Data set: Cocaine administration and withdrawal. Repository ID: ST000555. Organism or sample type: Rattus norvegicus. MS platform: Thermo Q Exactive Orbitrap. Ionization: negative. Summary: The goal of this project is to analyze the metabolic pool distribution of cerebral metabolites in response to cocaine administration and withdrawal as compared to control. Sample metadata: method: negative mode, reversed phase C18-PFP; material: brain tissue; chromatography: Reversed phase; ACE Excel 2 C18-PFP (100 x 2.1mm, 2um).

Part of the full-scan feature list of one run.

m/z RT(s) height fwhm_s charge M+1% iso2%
600.6 338 7.9e3 6 - - -
595.4 338 6.7e3 4 - - -
736.4 339 3.0e4 4 - - -
325.4 339 1.5e4 4 - - -
250.6 339 9.4e3 3 - - -
549.4 339 7.6e3 4 - - -
423.4 339 7.3e3 5 - - -
941.1 339 7.2e3 3 - - -
165.1 339 6.9e3 7 - - -
813.7 339 6.5e3 4 - - -
938.0 339 5.8e3 3 - - -
861.5 339 3.2e4 3 - - -
355.1 339 2.1e4 3 - - -
849.7 339 1.9e4 3 - - -
886.5 339 1.5e4 4 - - -
289.2 339 1.3e4 2 - - -
324.5 339 1.3e4 11 - - -
926.0 339 1.1e4 5 - - -
356.2 339 1.0e4 6 - - -
455.2 339 9.4e3 3 - - -
918.2 339 9.3e3 3 - - -
506.6 339 9.3e3 4 - - -
933.8 339 9.0e3 3 - - -
343.4 339 8.5e3 3 - - -
666.0 339 7.8e3 6 - - -
523.4 339 7.2e3 2 - - -
920.4 339 7.1e3 3 - - -
908.6 339 7.0e3 4 - - -
756.1 339 6.9e3 3 - - -
642.4 339 6.8e3 6 - - -
219.2 340 3.8e4 3 1 25 14
561.7 340 3.8e4 2 - - -
583.7 340 2.6e4 2 - - -
348.6 340 1.7e4 2 - - -
980.8 340 1.7e4 4 - - -
855.5 340 1.7e4 6 - - -
900.3 340 1.6e4 8 - - -
794.1 340 1.2e4 3 - - -
864.4 340 1.2e4 7 - - -
658.8 340 1.2e4 3 - - -
